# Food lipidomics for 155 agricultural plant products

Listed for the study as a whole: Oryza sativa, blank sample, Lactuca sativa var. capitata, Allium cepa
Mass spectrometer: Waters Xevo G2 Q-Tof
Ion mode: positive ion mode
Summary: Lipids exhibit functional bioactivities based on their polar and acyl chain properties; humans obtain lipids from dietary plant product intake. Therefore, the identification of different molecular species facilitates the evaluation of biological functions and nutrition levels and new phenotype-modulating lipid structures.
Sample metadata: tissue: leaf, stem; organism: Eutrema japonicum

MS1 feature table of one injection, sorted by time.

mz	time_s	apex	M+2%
264.036	60	3.7e2	-
182.981	60	3.4e2	-
188.959	60	1.1e3	-
277.181	60	5.2e2	-
391.284	60	3.0e2	-
146.982	61	3.1e2	-
227.160	61	3.0e2	-
149.923	61	6.4e2	-
452.320	61	5.3e2	-
160.079	61	3.3e2	-
277.184	62	3.1e2	-
183.145	63	4.1e2	-
263.033	63	7.6e2	-
144.982	63	4.2e2	-
295.204	63	3.9e2	-
206.069	63	3.7e2	-
185.158	63	3.0e2	-
504.315	63	4.7e2	-
149.027	64	3.0e2	-
206.066	64	5.4e2	-
144.978	65	3.8e2	-
391.279	65	3.4e2	-
155.975	65	3.1e2	-
325.239	65	4.2e2	-
149.024	65	3.3e2	-
170.129	66	6.9e2	-
129.103	66	2.8e2	-
147.932	66	6.7e2	-
190.960	66	6.0e2	-
197.002	67	5.4e2	-
196.998	67	4.5e2	-
206.066	67	3.7e2	-
263.032	67	6.6e2	-
199.168	68	4.0e2	-
182.989	69	3.2e2	-
147.937	69	5.2e2	-
190.960	70	5.8e2	-
219.177	70	3.3e2	-
128.109	70	2.8e2	-
188.955	71	3.7e2	-
